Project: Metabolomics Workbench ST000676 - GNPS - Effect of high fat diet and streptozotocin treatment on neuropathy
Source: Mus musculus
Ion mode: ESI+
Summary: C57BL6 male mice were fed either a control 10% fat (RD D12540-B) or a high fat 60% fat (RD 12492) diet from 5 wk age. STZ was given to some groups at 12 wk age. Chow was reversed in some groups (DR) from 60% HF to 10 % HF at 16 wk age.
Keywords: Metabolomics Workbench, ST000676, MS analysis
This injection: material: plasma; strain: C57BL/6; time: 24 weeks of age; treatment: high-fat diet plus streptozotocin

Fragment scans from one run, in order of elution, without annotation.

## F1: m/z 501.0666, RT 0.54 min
strong (>30%): 425.135 501.067
medium (5-30%): 114.893 427.138
weak (<5%): 112.896 275.103 359.036 371.238 419.116 483.036

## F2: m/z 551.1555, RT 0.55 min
strong (>30%): 453.168
medium (5-30%): 447.119 551.154
weak (<5%): 325.039 425.136 469.161

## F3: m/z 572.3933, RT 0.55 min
strong (>30%): 572.393
medium (5-30%): 186.221 346.021 513.213
weak (<5%): 99.118 169.195 345.037 371.217 371.231 455.169

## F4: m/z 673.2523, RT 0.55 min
strong (>30%): 425.134 673.249
medium (5-30%): 409.164 453.169
weak (<5%): 259.202 437.190 437.210 447.113 613.170 656.336

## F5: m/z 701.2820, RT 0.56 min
strong (>30%): 453.168 701.284
medium (5-30%): 437.195
weak (<5%): 425.146 454.172 455.169 475.153

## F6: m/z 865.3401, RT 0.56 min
strong (>30%): 453.167 479.164
medium (5-30%): 425.137 451.143 865.346
weak (<5%): 412.953 437.192 454.176 455.159 478.170

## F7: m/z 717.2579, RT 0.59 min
strong (>30%): 453.167
medium (5-30%): 437.195 438.196 439.199 717.253
weak (<5%): 455.168

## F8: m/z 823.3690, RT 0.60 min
strong (>30%): 437.194 823.368
medium (5-30%): 409.163
weak (<5%): 453.170

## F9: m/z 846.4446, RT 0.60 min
strong (>30%): 415.211 432.238
medium (5-30%): 119.085 135.080 281.139 846.441
weak (<5%): 295.118 397.201 413.894 430.867

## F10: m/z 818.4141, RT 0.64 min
strong (>30%): 415.212 432.238 818.415
medium (5-30%): 119.086 281.138 387.181 404.207
weak (<5%): 135.081 267.124 295.118

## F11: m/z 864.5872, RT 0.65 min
strong (>30%): 415.209 416.214 417.216 432.243 433.237 434.246 453.169
medium (5-30%): 433.251 450.260 454.172

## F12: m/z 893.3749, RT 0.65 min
strong (>30%): 453.167 479.163 893.369
medium (5-30%): 454.170 478.169
weak (<5%): 416.216 437.193 452.731 478.194 875.359

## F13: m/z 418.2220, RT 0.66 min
strong (>30%): 119.086 120.089 418.218
medium (5-30%): 121.092
weak (<5%): 135.080 136.083 282.137 298.125 401.190 401.337

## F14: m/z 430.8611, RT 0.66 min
strong (>30%): 133.065 297.134
medium (5-30%): 119.086 120.093 135.080 279.127 396.194 414.201 415.221
weak (<5%): 280.122

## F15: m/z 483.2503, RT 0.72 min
strong (>30%): 483.249
medium (5-30%): 69.046 119.086 415.211 434.158 466.187
weak (<5%): 135.080 281.141 332.132 388.195

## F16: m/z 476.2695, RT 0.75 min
strong (>30%): 59.063 119.087 417.219 441.214 459.220
medium (5-30%): 60.065 120.090 135.080 415.205 459.277

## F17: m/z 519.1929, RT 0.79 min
strong (>30%): 437.195
medium (5-30%): 459.178 519.199
weak (<5%): 119.086 303.118 416.213 453.173 502.292

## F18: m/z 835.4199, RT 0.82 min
strong (>30%): 421.221 835.418
medium (5-30%): 437.194
weak (<5%): 287.151 419.186 420.209 453.171 467.188

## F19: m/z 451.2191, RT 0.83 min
strong (>30%): 331.129 377.090 387.193 395.101 433.149
medium (5-30%): 175.015 231.078 275.070 313.118 434.175

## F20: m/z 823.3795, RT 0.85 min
strong (>30%): 409.165 437.194 823.378
medium (5-30%): 408.185 438.196 439.201 453.168 454.171 455.167
weak (<5%): 407.180

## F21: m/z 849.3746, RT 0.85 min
strong (>30%): 435.165 437.194 849.372
medium (5-30%): 415.214 416.214 417.218 418.220 433.242 434.247 453.167

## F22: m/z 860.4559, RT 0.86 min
strong (>30%): 429.225 446.253 860.445
medium (5-30%): 119.085 415.212 432.236
weak (<5%): 133.101 295.158 453.172 454.166

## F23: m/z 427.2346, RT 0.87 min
strong (>30%): 427.234
medium (5-30%): 59.063
weak (<5%): 89.060 119.089 283.186 284.183 344.990 365.201 409.325 410.320

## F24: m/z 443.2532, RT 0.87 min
strong (>30%): 443.257
medium (5-30%): 59.063 119.085 147.119
weak (<5%): 117.074 135.082 245.001 264.123 291.124 309.130

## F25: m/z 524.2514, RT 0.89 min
strong (>30%): 451.166
medium (5-30%): 331.131 387.195 395.102 433.157 507.229 524.255
weak (<5%): 175.016 339.042 377.091

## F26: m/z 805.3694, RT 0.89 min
strong (>30%): 437.195 805.367
medium (5-30%): 391.175
weak (<5%): 407.185 421.214 453.164

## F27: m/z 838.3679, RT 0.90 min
strong (>30%): 423.158 424.162 453.169 454.172 838.376
medium (5-30%): 415.211 438.199
weak (<5%): 407.154 423.216 437.196

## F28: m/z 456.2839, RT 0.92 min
strong (>30%): 59.063 88.112
medium (5-30%): 60.064 119.090 156.137 261.109 397.195 439.248 439.273 454.716

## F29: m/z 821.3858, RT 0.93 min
strong (>30%): 407.184 437.194 821.388
medium (5-30%): 453.170
weak (<5%): 405.891 407.136 423.155 425.150

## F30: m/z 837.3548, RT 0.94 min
strong (>30%): 423.158 453.168
weak (<5%): 416.220 421.210 422.196 423.218 437.200 438.200 439.190 439.211

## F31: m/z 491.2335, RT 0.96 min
strong (>30%): 491.233
medium (5-30%): 59.063
weak (<5%): 119.084 135.079 279.121 321.170 409.153 409.182 429.165 456.250

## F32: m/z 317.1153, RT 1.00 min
strong (>30%): 282.251 317.115
medium (5-30%): 300.264
weak (<5%): 162.140 246.231 254.256 256.968 264.237 281.242 299.264

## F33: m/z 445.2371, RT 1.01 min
strong (>30%): 445.237
medium (5-30%): 59.063 428.133 428.205 428.224
weak (<5%): 119.083 120.088 252.130 384.965 400.220

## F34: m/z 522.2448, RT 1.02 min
strong (>30%): 449.148 505.225 522.244
medium (5-30%): 105.070 337.021 393.084
weak (<5%): 260.993 265.106 385.165 479.206

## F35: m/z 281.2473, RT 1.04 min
strong (>30%): 149.023 150.027 151.027
medium (5-30%): 133.065 206.090 207.092 263.236 281.249
weak (<5%): 122.033 245.224

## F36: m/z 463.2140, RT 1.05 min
strong (>30%): 463.210
medium (5-30%): 59.062 433.191
weak (<5%): 257.033 301.138 341.012 342.021 422.174 422.199 446.144

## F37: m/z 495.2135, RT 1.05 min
strong (>30%): 495.214
medium (5-30%): 184.073 185.077
weak (<5%): 86.097 104.108 125.000 312.261 418.244 435.158 477.320

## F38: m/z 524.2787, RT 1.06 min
strong (>30%): 383.260 395.103 451.166 524.276
medium (5-30%): 331.132 507.233
weak (<5%): 377.090 387.184 433.150 506.266

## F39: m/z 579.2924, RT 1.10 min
strong (>30%): 184.072 301.142 521.340
medium (5-30%): 185.075 520.339 568.334
weak (<5%): 503.338 531.250 562.270 566.322

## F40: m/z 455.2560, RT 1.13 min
strong (>30%): 59.062 455.255
weak (<5%): 395.147 397.207 402.345 438.367

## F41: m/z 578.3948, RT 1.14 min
strong (>30%): 184.072 520.341
medium (5-30%): 578.395
weak (<5%): 502.329 566.324

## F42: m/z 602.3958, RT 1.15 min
strong (>30%): 184.073 544.341
medium (5-30%): 602.393
weak (<5%): 526.330

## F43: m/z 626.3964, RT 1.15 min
strong (>30%): 568.340
medium (5-30%): 184.073 550.328 626.393
weak (<5%): 104.107

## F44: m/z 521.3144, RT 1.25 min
strong (>30%): 184.073 185.076 503.334
medium (5-30%): 104.107 125.000 519.687
weak (<5%): 86.097 105.110 338.278 444.258

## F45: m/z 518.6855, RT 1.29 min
strong (>30%): 184.072 438.374
medium (5-30%): 104.105 415.216 421.348 459.253 500.306 500.329 501.266 516.302

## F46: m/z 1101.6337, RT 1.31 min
strong (>30%): 1101.633
medium (5-30%): 558.294 582.294
weak (<5%): 499.223 520.340 523.220 542.319 590.326 1087.668 1093.666

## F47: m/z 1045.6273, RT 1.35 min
strong (>30%): 520.341 544.341 1045.631
weak (<5%): 184.073 502.329 526.333 542.323 543.326 568.340

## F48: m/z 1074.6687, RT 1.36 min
strong (>30%): 1074.658
medium (5-30%): 520.343 542.322 544.341 1039.672 1061.660 1062.661 1063.673
weak (<5%): 566.323 1064.683

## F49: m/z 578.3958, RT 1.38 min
strong (>30%): 520.341
medium (5-30%): 184.073 502.329 578.394
weak (<5%): 104.107

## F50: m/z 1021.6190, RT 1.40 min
strong (>30%): 520.342 1021.630
medium (5-30%): 544.340
weak (<5%): 184.072 496.341 502.333

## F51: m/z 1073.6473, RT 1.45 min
strong (>30%): 1073.657
medium (5-30%): 520.340 542.323 546.360 1015.677 1061.652
weak (<5%): 544.337 547.358 566.326 571.356

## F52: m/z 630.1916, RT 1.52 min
strong (>30%): 630.194
medium (5-30%): 515.814 518.323 570.268 572.362
weak (<5%): 184.072 459.265 515.321 557.154 594.324

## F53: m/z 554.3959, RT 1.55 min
strong (>30%): 496.341
medium (5-30%): 184.074 478.331 554.396
weak (<5%): 104.108 494.762

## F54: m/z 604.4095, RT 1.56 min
strong (>30%): 546.358
medium (5-30%): 184.073 528.349 604.409
weak (<5%): 104.107

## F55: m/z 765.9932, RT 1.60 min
strong (>30%): 518.323
medium (5-30%): 459.250 765.991
weak (<5%): 104.107 460.259 519.324 534.290

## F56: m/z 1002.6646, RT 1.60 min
strong (>30%): 991.677 1002.661
medium (5-30%): 496.339 518.321
weak (<5%): 459.251 497.339 510.351 754.980 992.677 999.621

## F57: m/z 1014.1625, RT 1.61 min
strong (>30%): 518.324 519.325 1014.158
medium (5-30%): 459.249 460.251
weak (<5%): 104.107 510.361 599.441 1011.433

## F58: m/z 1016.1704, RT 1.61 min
strong (>30%): 1016.170
medium (5-30%): 496.340 518.323 519.325 520.335 991.682 992.678 1013.665 1014.661
weak (<5%): 497.344

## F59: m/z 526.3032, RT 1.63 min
strong (>30%): 526.297
medium (5-30%): 104.109 385.274 459.255 475.226 483.250 508.280 518.325
weak (<5%): 186.076 508.307

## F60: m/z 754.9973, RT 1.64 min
strong (>30%): 496.341 518.323
medium (5-30%): 184.073 459.250 478.327 754.992
weak (<5%): 104.106 497.343 519.324
